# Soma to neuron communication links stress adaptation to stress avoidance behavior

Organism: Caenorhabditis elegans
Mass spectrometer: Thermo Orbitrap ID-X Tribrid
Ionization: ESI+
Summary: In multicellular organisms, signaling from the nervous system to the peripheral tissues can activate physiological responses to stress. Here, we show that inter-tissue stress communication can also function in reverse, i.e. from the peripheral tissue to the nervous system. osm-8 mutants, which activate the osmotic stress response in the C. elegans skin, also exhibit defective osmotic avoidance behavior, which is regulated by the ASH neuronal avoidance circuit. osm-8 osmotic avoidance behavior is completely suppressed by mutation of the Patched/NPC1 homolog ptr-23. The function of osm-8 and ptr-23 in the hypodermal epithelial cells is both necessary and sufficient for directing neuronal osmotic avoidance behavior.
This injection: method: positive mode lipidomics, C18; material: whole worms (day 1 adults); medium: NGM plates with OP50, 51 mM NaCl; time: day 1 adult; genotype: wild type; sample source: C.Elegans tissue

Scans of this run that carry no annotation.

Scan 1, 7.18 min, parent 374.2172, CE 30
(51.0273) 90
(59.9026) 90
(74.0961) 100
(270.7186) 97

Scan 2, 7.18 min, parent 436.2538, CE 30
(83.2438) 33
(99.6342) 34
(116.1113) 35
(149.0240) 100
(214.2944) 37
(385.8554) 36

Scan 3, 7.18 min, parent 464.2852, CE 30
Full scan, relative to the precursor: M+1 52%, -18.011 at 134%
(57.2919) 100
(58.3206) 80
(121.2714) 83
(164.4427) 77
(393.1423) 93

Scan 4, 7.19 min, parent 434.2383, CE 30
(88.1120) 100
(112.9384) 73
(122.3132) 73
(199.7514) 71
(284.3138) 74
(397.5253) 86

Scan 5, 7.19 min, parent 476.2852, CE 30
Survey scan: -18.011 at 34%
(157.0115) 81
(273.9068) 85
(319.8392) 80
(341.2403) 100

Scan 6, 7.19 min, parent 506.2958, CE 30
(124.0206) 100
(134.9398) 83
(222.0436) 77
(248.8333) 91
(362.2372) 98

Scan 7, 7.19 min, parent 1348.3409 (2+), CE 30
(214.5071) 18
(216.1228) 44
(285.1786) 21
(298.2006) 43
(715.9608) 29
(1033.6534) 22
(1051.6332) 20
(1140.7280) 27
(1241.2727) 32
(1348.3586) 100
(2188.9497) 25

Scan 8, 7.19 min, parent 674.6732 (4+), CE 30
(202.1075) 100
(216.1234) 65
(284.6848) 74
(285.1830) 100
(533.3370) 85
(567.8661) 68
(674.6813) 98
(1235.4181) 68

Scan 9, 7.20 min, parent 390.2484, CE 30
(71.0854) 15
(76.5665) 12
(149.0238) 100
(167.0334) 18

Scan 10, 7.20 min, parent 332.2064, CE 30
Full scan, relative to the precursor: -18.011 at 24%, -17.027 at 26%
(60.6072) 77
(64.4639) 88
(72.3902) 100
(81.6683) 83
(85.7676) 73

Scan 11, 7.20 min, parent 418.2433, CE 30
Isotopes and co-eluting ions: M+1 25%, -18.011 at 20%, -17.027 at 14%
(58.0162) 87
(88.1121) 100
(137.1288) 87
(325.1519) 77

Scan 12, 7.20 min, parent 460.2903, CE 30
(106.9980) 47
(159.0650) 84
(250.2845) 51
(332.8013) 41
(383.3167) 100

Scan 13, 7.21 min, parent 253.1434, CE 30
(50.4359) 91
(55.7086) 83
(57.1652) 87
(176.6880) 89
(234.6304) 100
(238.2018) 94

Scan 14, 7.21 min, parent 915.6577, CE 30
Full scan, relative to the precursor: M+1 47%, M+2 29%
(120.5408) 47
(126.1716) 40
(184.0739) 100
(213.4253) 41
(462.0001) 42

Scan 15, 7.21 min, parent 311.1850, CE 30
(73.4376) 84
(92.9800) 89
(136.7618) 100
(145.1756) 93
(157.4215) 94
(175.9376) 87

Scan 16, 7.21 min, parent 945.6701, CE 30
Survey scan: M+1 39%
(184.0732) 100
(300.0137) 6
(301.0113) 6
(524.3150) 5
(526.3317) 8
(828.5541) 5

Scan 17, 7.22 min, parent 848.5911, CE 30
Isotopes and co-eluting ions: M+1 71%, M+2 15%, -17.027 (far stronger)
(146.9813) 5
(184.0732) 100
(524.3157) 7
(525.3208) 4
(526.3271) 9
(646.0691) 4
(790.5372) 7

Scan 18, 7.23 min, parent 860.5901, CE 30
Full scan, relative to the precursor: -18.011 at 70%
(92.3181) 13
(154.7559) 16
(184.0732) 100
(677.5063) 14

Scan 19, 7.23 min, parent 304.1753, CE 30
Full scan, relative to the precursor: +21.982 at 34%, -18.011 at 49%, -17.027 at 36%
(52.1895) 97
(61.4762) 84
(69.2202) 88
(120.6864) 89
(131.1771) 100

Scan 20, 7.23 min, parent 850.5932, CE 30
(146.9816) 61
(645.4888) 8
(667.4693) 100
(668.4726) 13
(791.4611) 22

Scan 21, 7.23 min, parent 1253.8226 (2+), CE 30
(184.0731) 100
(401.8867) 4
(524.3127) 11
(525.3165) 6
(526.3303) 17
(667.4701) 34
(668.4753) 15
(791.4669) 20
(792.4659) 4
(828.5579) 14
(829.5530) 8
(850.5304) 18
(851.5381) 12

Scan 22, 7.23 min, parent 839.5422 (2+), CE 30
(184.0732) 100
(185.0771) 5
(524.3122) 5
(526.3310) 9
(667.4690) 18
(668.4742) 13
(791.4684) 6
(850.5348) 6
(851.5424) 5

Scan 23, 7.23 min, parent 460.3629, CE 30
(159.0654) 100
(186.8162) 32
(192.1350) 34
(383.3212) 33

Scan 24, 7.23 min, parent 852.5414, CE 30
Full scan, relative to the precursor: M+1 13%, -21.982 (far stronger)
(90.9692) 7
(146.9812) 45
(148.9864) 8
(184.0735) 100
(185.0786) 8
(564.3449) 8
(668.4778) 17
(669.4786) 32
(670.4774) 60
(794.4725) 15

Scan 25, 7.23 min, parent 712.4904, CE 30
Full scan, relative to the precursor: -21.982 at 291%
(88.8550) 39
(114.4606) 40
(169.0248) 45
(299.2583) 67
(583.4775) 100

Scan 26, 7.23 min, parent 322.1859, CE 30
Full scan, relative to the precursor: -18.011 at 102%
(63.0164) 86
(63.1517) 83
(66.6729) 96
(72.5706) 100
(134.3093) 88
(169.8869) 85
(283.4464) 93

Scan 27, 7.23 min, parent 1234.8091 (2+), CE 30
(184.0734) 100
(236.2823) 9
(298.1145) 8
(459.2933) 10
(524.3149) 14
(647.6322) 10
(667.4702) 13
(668.4726) 11
(769.8989) 10
(850.5186) 12
(1455.5885) 10
(1699.8145) 10

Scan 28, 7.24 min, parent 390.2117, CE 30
(62.1794) 15
(68.3643) 15
(149.0231) 100
(155.3227) 16
(235.2564) 16
(311.8630) 17

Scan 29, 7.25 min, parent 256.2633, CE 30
(60.4410) 16
(99.2663) 17
(108.5171) 18
(133.5596) 17
(163.9066) 19
(256.2625) 100

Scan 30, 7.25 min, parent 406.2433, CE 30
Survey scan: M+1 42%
(105.8979) 100
(114.1150) 91
(116.8705) 90
(138.1296) 80

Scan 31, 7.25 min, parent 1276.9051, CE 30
(184.0741) 100
(246.1174) 43
(954.4084) 54

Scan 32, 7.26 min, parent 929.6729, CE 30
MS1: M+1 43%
(184.0736) 100
(268.9422) 32
(297.2511) 40
(511.2686) 39

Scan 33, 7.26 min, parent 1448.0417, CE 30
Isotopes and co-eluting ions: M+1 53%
(165.4122) 56
(184.0737) 100
(309.7300) 61
(1234.8113) 62

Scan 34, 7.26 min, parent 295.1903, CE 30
(50.3466) 97
(84.6563) 100

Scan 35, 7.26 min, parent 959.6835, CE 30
(109.1165) 7
(184.0732) 100
(634.3843) 6
(741.2347) 7

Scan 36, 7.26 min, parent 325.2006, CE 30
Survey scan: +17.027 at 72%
(70.8866) 95
(79.9459) 89
(86.8961) 100
(289.2212) 92

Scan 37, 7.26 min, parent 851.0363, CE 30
(146.9816) 82
(361.2727) 5
(645.4865) 8
(667.4694) 100
(668.4729) 51
(791.4611) 18
(792.4659) 10

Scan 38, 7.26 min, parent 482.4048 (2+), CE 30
(133.0853) 100
(133.7651) 60
(198.7581) 50
(203.7523) 49
(283.1773) 84
(672.1299) 56

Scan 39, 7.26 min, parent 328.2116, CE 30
(53.1949) 91
(61.9504) 100
(86.7309) 84
(205.0712) 84

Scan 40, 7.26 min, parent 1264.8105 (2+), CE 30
(204.9011) 7
(249.2892) 7
(267.1444) 7
(361.2767) 7
(394.5638) 7
(667.4698) 100
(668.4763) 43
(669.4754) 12
(791.4660) 55
(792.4718) 22
(850.5358) 57
(851.5408) 22
(948.4720) 8

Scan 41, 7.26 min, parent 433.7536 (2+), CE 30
(113.4920) 57
(137.2009) 59
(175.2365) 66
(195.5660) 62
(341.1742) 100
(528.6768) 61

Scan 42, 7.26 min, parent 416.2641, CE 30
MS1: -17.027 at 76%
(76.7538) 100
(97.9045) 100
(119.8721) 96
(149.4400) 93
(254.5746) 97
(378.2005) 98

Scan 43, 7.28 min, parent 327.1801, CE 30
(106.6866) 98
(302.1940) 100

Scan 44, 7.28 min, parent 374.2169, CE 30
(63.3104) 76
(66.3328) 80
(73.6405) 70
(76.1628) 80
(105.6319) 78
(121.9036) 70
(152.4654) 77
(260.8427) 100
(295.2325) 91

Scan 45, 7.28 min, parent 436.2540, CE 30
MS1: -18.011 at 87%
(52.8908) 82
(53.6290) 86
(54.3007) 86
(71.2155) 89
(131.8818) 89
(140.8768) 81
(141.0901) 90
(174.2869) 100

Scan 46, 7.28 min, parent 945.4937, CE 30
(184.0525) 5
(184.0731) 100
(300.0156) 8
(301.0123) 7
(524.3084) 4
(526.3288) 6
(828.5627) 7

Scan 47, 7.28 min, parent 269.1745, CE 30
(86.1516) 100
(101.3538) 85
(102.7138) 86
(118.7555) 78
(186.5929) 93
(243.6878) 81

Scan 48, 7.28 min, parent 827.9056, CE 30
(184.0733) 100

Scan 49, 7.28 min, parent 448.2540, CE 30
(70.7731) 100
(75.4726) 84
(102.1649) 85
(213.3369) 88
(214.4224) 89
(266.9697) 97

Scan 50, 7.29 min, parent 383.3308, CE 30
(57.9809) 33
(70.0136) 36
(93.0069) 33
(134.8793) 34
(383.3303) 100

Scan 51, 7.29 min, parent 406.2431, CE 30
(55.4024) 78
(55.4827) 77
(376.7999) 87
(397.4545) 100

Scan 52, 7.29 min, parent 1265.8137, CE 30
(146.9817) 63
(222.2234) 17
(379.4049) 16
(581.1999) 18
(667.4729) 87
(668.4752) 100
(669.4745) 30
(791.4785) 21
(850.5336) 26
(851.5461) 22

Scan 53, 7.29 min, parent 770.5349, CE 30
(87.2373) 74
(131.1821) 78
(184.0730) 100
(192.0360) 75
(315.1105) 83
(412.6380) 74

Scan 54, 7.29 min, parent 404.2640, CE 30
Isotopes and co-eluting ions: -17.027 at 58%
(51.2211) 92
(53.9987) 100
(55.7882) 92
(94.1575) 84
(126.4355) 90
(286.6462) 90

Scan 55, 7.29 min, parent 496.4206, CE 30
(89.0596) 100
(119.2528) 68
(133.0850) 72
(153.3323) 77
(246.7210) 69

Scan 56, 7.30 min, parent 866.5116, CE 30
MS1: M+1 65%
(162.9559) 100
(184.0729) 39
(267.9907) 16
(425.4691) 15
(471.2030) 16
(624.9564) 16
(683.4417) 31
(696.0707) 15
(807.4368) 59
(866.5200) 24

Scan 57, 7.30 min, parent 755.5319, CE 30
(133.9009) 7
(184.0732) 100
(185.0585) 11
(185.0759) 47
(186.0774) 27
(199.9724) 7
(509.2950) 9

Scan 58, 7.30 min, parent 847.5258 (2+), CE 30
(184.0728) 100
(274.9379) 15
(341.1823) 14
(361.2801) 13
(370.3515) 14
(524.3132) 75
(525.3141) 25
(526.3309) 47
(696.4183) 17
(866.5047) 23
(1170.7275) 19
(1341.2494) 14
(1567.5956) 15

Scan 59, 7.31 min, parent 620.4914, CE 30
(79.2532) 78
(79.8401) 69
(80.7011) 68
(173.2435) 67
(184.0739) 100
(225.2826) 72
(250.3590) 79
(364.5174) 73

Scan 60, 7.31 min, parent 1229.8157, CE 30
(146.9815) 16
(184.0733) 100
(615.3771) 16

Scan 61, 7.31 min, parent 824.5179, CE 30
(184.0730) 100
(641.4566) 5

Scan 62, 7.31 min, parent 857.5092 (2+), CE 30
(184.0728) 100
(253.6788) 18
(355.8769) 18
(524.3145) 72
(525.3125) 36
(526.3303) 55
(527.3344) 31
(1227.6772) 24

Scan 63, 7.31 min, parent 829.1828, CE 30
(184.0733) 100
(185.0765) 5

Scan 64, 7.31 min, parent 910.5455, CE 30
(184.0730) 84
(324.1382) 54
(524.3145) 100
(634.4278) 54

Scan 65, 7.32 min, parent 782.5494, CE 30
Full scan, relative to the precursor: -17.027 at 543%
(184.0732) 100
(185.0772) 38
(186.0784) 30
(382.9682) 7

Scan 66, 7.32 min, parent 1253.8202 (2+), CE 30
(184.0730) 100
(185.0770) 4
(524.3114) 18
(526.3299) 8
(667.4713) 31
(668.4729) 11
(791.4618) 14
(792.4664) 5
(828.5503) 9
(850.5364) 19
(851.5404) 11

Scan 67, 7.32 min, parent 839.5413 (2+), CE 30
(184.0730) 100
(524.3137) 10
(526.3286) 8
(667.4707) 23
(668.4711) 10
(791.4616) 7
(792.4643) 6
(828.5517) 4
(850.5313) 10
(851.5429) 4

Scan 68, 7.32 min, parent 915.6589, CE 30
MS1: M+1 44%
(125.8045) 18
(150.6737) 23
(184.0732) 100
(235.3342) 18
(260.9854) 22
(365.2898) 20

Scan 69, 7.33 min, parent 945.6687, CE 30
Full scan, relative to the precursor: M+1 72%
(184.0731) 100
(300.0148) 5
(301.0127) 5
(524.3131) 7
(526.3275) 5
(828.5555) 5

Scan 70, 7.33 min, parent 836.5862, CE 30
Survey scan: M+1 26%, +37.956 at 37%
(184.0732) 100
(778.5403) 4

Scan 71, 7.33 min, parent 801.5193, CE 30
(86.0963) 6
(146.9817) 9
(184.0731) 100
(185.0764) 5
(618.4571) 10

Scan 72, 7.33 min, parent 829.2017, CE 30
(184.0733) 100

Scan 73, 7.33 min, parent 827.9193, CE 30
(184.0733) 100

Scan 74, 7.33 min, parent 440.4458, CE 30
(51.7633) 86
(56.4150) 97
(83.0916) 99
(86.0795) 84
(149.2176) 100
(157.9897) 80

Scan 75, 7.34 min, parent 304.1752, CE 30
(53.6040) 94
(65.6616) 87
(111.7079) 78
(156.3417) 100

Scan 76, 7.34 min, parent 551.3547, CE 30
(62.4404) 75
(150.7104) 100
(222.5451) 86
(481.4753) 99

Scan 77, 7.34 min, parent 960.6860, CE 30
(184.0732) 100
(185.0758) 8
(324.9864) 9
(342.9146) 9
(348.7386) 9
(513.1277) 8
(935.8573) 9

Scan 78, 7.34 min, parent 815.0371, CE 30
(86.0964) 9
(146.9812) 9
(184.0733) 100
(185.0764) 7
(435.7954) 4

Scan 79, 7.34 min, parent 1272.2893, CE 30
(184.0729) 100
(524.3169) 44
(525.3120) 17
(526.3297) 24
(603.0930) 18
(621.9353) 16

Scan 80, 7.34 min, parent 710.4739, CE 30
(79.4195) 28
(79.6421) 30
(151.4848) 32
(156.3851) 30
(404.5116) 30
(569.4572) 100

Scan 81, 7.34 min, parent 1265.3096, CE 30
(146.9821) 48
(220.0016) 10
(541.8489) 10
(667.4684) 100
(668.4699) 62
(669.4803) 11
(791.4600) 48
(792.4669) 27
(850.5375) 35
(851.5386) 29

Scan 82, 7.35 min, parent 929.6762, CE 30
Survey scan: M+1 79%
(184.0736) 100
(207.1935) 26
(243.9683) 26
(381.9524) 22
(544.2012) 23
(599.0512) 26

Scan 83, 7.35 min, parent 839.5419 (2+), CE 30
(156.7212) 5
(184.0730) 100
(185.0768) 12
(222.1478) 5
(335.3648) 5
(355.4931) 6
(424.1046) 5
(524.3160) 11
(526.3370) 8
(667.4687) 8
(669.4667) 7
(792.4512) 8
(910.5471) 5
(937.1826) 6

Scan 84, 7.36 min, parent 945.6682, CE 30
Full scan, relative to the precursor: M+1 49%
(184.0731) 100
(185.0772) 10
(302.0101) 11
(524.3172) 8
(829.5521) 7

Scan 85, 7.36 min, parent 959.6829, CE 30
(164.9320) 5
(184.0733) 100
(200.1257) 5
(250.2057) 6
(356.9201) 5

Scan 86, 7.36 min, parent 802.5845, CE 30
(86.0962) 4
(184.0732) 100

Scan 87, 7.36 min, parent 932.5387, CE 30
(107.1053) 11
(146.9828) 29
(184.0734) 38
(667.4696) 100
(726.2308) 15
(791.4589) 34
(850.5359) 39

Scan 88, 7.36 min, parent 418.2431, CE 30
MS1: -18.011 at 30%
(53.8018) 78
(54.5921) 88
(55.0831) 99
(82.8085) 93
(298.4409) 100

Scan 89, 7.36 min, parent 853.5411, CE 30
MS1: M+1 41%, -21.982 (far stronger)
(123.1389) 8
(146.9816) 63
(148.9861) 16
(184.0735) 100
(668.4689) 18
(669.4709) 43
(670.4791) 79
(794.4774) 24
(853.5383) 12

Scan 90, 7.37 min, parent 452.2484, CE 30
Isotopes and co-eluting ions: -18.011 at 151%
(52.9750) 96
(59.2873) 90
(71.8386) 98
(89.0593) 100
(161.0471) 99

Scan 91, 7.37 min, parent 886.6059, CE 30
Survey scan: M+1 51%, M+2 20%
(184.0733) 100
(828.5530) 5
